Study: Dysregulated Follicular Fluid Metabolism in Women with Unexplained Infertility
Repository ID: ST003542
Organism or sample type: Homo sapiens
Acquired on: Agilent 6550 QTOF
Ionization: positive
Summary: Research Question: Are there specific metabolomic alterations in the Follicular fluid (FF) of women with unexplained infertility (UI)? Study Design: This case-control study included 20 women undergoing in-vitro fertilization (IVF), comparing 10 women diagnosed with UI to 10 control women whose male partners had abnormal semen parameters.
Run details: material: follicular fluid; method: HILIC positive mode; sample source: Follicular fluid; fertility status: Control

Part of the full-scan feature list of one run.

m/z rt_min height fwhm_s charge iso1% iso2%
474.2699 6.36 5.3e3 30 - - -
359.2358 6.36 5.2e3 23 - - -
239.1476 6.36 4.9e3 148 - - -
284.1675 6.36 4.8e3 687 - - -
100.1109 6.36 4.7e3 40 - - -
420.2611 6.40 1.0e4 12 - - -
376.1483 6.40 9.9e3 29 - - -
567.3173 6.40 9.7e3 12 - - -
610.3498 6.40 9.5e3 19 - - -
622.3531 6.40 9.5e3 19 - - -
579.3250 6.40 9.4e3 33 - - -
469.2801 6.40 8.5e3 19 - - -
633.3686 6.40 8.5e3 23 - - -
604.3443 6.40 8.2e3 16 - - -
576.3439 6.40 8.1e3 22 - - -
661.3654 6.40 7.7e3 19 - - -
459.1831 6.40 7.7e3 40 - - -
552.3446 6.40 7.3e3 26 - - -
663.3740 6.40 7.2e3 19 - - -
635.3494 6.40 7.2e3 34 - - -
604.3069 6.40 7.2e3 53 - - -
563.3261 6.40 6.6e3 19 - - -
238.1101 6.40 6.5e3 627 - - -
619.3539 6.40 5.7e3 57 - - -
312.1988 6.40 5.7e3 194 - - -
530.2702 6.40 5.5e3 15 - - -
317.1918 6.40 5.5e3 16 - - -
635.3810 6.40 5.3e3 73 - - -
502.2252 6.40 5.2e3 18 - - -
679.3768 6.46 1.0e4 22 - - -
548.3170 6.46 1.0e4 63 - - -
637.3659 6.46 1.0e4 79 1 53 -
653.3651 6.46 1.0e4 66 - - -
667.3764 6.46 9.5e3 37 - - -
536.3145 6.46 9.4e3 106 - - -
665.3595 6.46 9.2e3 27 - - -
550.3323 6.46 9.0e3 99 - - -
649.3666 6.46 8.4e3 30 1 56 -
636.3419 6.46 8.4e3 22 - - -
665.3918 6.46 6.6e3 40 - - -
621.3690 6.46 6.5e3 83 - - -
524.3162 6.46 6.3e3 76 - - -
695.3729 6.46 5.8e3 13 - - -
253.1606 6.46 5.4e3 156 - - -
154.1324 6.46 5.4e3 51 - - -
786.5931 6.51 9.2e3 203 1 44 -
198.1223 6.51 7.3e3 627 - - -
810.5928 6.51 7.1e3 224 - - -
760.5761 6.51 7.1e3 211 - - -
524.3633 6.51 6.4e3 56 - - -
784.5760 6.51 5.9e3 133 - - -
574.3263 6.51 5.5e3 53 - - -
346.7095 6.51 5.4e3 17 - - -
333.1901 6.51 4.6e3 13 - - -
216.1319 6.51 3.8e3 476 - - -
783.5650 6.57 4.7e3 137 - - -
242.2822 6.57 4.3e3 174 - - -
639.3792 6.62 8.2e3 73 - - -
708.4027 6.62 5.2e3 63 - - -
194.1162 6.68 1.1e4 43 - - -
496.2897 6.68 8.7e3 110 - - -
129.1011 6.68 7.7e3 56 - - -
601.3501 6.80 9.9e3 44 1 46 -
392.0308 6.80 3.9e3 41 - - -
242.1263 6.80 3.6e3 45 - - -
418.7540 6.80 3.6e3 18 - - -
280.1745 6.80 3.3e3 17 - - -
434.2714 6.86 4.9e3 31 - - -
427.2635 6.86 4.6e3 27 - - -
316.2016 6.86 3.9e3 263 - - -
402.1647 6.86 3.8e3 23 - - -
337.2138 6.86 3.8e3 38 - - -
433.2635 6.86 3.8e3 27 - - -
189.1626 6.92 6.9e3 34 - - -
159.0743 6.92 6.2e3 13 - - -
520.3141 6.92 4.9e3 44 - - -
317.1119 6.92 4.7e3 37 - - -
592.3409 6.92 4.3e3 577 - - -
382.2449 6.92 3.9e3 67 - - -
640.3851 6.92 3.9e3 54 - - -
334.7078 6.92 3.4e3 18 - - -
405.7468 6.92 3.3e3 24 - - -
209.1376 6.92 3.0e3 18 - - -
565.5614 6.97 1.1e4 187 - - -
426.2696 6.97 1.1e4 110 - - -
218.2186 6.97 8.5e3 47 - - -
184.1064 6.97 7.6e3 269 - - -
361.0935 6.97 7.5e3 41 - - -
309.0956 6.97 5.9e3 38 - - -
540.3319 6.97 5.8e3 20 - - -
531.4024 6.97 4.7e3 34 - - -
220.1524 6.97 4.0e3 23 - - -
264.1037 6.97 3.7e3 17 - - -
246.0773 6.97 3.6e3 20 - - -
307.1304 6.97 3.3e3 13 - - -
469.1304 7.02 8.8e3 44 - - -
759.5655 7.02 7.1e3 149 - - -
675.1705 7.02 6.0e3 38 - - -
311.2136 7.02 5.3e3 36 - - -
463.1008 7.02 5.1e3 38 - - -
579.3157 7.02 4.2e3 619 - - -
431.1532 7.02 4.0e3 28 - - -
260.1097 7.02 3.9e3 20 - - -
113.0699 7.02 3.4e3 20 - - -
355.2391 7.02 3.4e3 31 - - -
198.1404 7.02 3.3e3 20 - - -
572.3220 7.08 6.1e3 34 - - -
161.1273 7.08 5.7e3 29 - - -
324.1585 7.08 5.2e3 20 - - -
201.1006 7.08 5.0e3 41 - - -
477.2519 7.08 4.6e3 38 - - -
141.1004 7.08 4.3e3 136 - - -
339.0320 7.08 4.2e3 38 - - -
205.0693 7.08 3.9e3 17 - - -
335.1008 7.08 3.9e3 38 - - -
411.1078 7.08 3.8e3 17 - - -
433.1523 7.08 3.7e3 13 - - -
522.2790 7.08 3.6e3 20 - - -
217.0484 7.08 3.4e3 24 - - -
377.1841 7.08 3.2e3 20 - - -
370.0493 7.14 6.7e3 74 - - -
382.1997 7.14 6.2e3 34 - - -
481.2681 7.14 5.3e3 20 - - -
449.2493 7.14 4.5e3 133 - - -
534.3179 7.14 4.2e3 57 - - -
280.1741 7.14 4.2e3 133 - - -
131.0145 7.14 3.9e3 23 - - -
449.2811 7.14 3.3e3 16 - - -
526.3253 7.19 1.2e4 53 1 35 -
465.2745 7.19 1.1e4 60 - - -
597.3664 7.19 1.1e4 46 1 42 -
394.2426 7.19 9.5e3 110 - - -
552.3397 7.19 8.2e3 70 1 44 -
102.0539 7.19 7.7e3 20 - - -
339.1903 7.19 7.0e3 99 - - -
467.2936 7.19 6.4e3 73 - - -
467.2664 7.19 6.3e3 609 - - -
481.3100 7.19 5.5e3 86 - - -
569.3461 7.19 5.2e3 90 - - -
591.3480 7.19 3.7e3 27 - - -
625.3653 7.26 1.2e4 76 1 38 -
538.3263 7.26 9.5e3 103 - - -
609.3657 7.26 9.1e3 95 - - -
668.4052 7.26 9.0e3 43 - - -
455.2959 7.26 8.0e3 39 - - -
623.3809 7.26 8.0e3 71 1 42 -
611.3814 7.26 7.1e3 56 - - -
540.3445 7.26 6.6e3 43 - - -
202.2256 7.26 6.5e3 120 - - -
467.2799 7.26 6.4e3 41 - - -
680.4034 7.26 6.4e3 64 - - -
696.4041 7.26 6.4e3 67 - - -
101.0701 7.26 6.3e3 13 - - -
694.4180 7.26 5.8e3 80 - - -
682.4179 7.26 5.7e3 60 - - -
739.4421 7.26 5.2e3 32 - - -
310.1813 7.26 4.8e3 39 - - -
652.3966 7.26 4.8e3 46 - - -
583.3262 7.26 4.8e3 243 - - -
264.1113 7.26 4.7e3 13 - - -
710.4166 7.26 4.6e3 64 - - -
638.3594 7.26 3.7e3 26 - - -
751.4433 7.26 3.5e3 13 - - -
469.3114 7.26 3.3e3 36 - - -
410.2745 7.26 3.3e3 29 - - -
438.2370 7.30 5.8e3 26 - - -
342.2157 7.30 5.4e3 23 - - -
147.1112 7.30 4.9e3 36 - - -
592.3083 7.30 4.0e3 604 - - -
622.3533 7.30 3.9e3 561 - - -
282.1514 7.30 3.8e3 86 - - -
595.3233 7.30 3.6e3 23 - - -
622.3183 7.30 3.4e3 26 - - -
620.3397 7.30 3.1e3 26 - - -
399.2224 7.35 9.7e3 12 - - -
279.0575 7.35 8.7e3 12 - - -
543.1458 7.35 7.5e3 12 - - -
231.1435 7.35 7.0e3 423 - - -
503.1874 7.35 3.6e3 80 - - -
453.2486 7.41 8.8e3 616 - - -
203.1468 7.41 5.3e3 66 - - -
300.1985 7.41 3.9e3 23 - - -
130.0865 7.46 6.3e3 40 - - -
170.0909 7.52 9.1e3 96 - - -
465.2698 7.52 8.5e3 26 - - -
367.2011 7.57 5.4e3 478 - - -
115.0858 7.57 4.8e3 20 - - -
495.1459 7.57 4.4e3 216 - - -
158.1217 7.57 3.6e3 117 - - -
537.3890 7.57 3.6e3 53 - - -
611.2828 7.57 3.1e3 97 - - -
553.3826 7.57 3.0e3 46 - - -
378.2127 7.57 3.0e3 206 - - -
124.0855 7.62 7.9e3 238 - - -
538.5335 7.62 5.4e3 198 - - -
381.0793 7.62 3.9e3 270 - - -
811.5961 7.62 3.1e3 40 - - -
365.1891 7.68 7.0e3 664 - - -
339.0322 7.68 5.1e3 267 - - -
566.5647 7.68 4.8e3 171 - - -
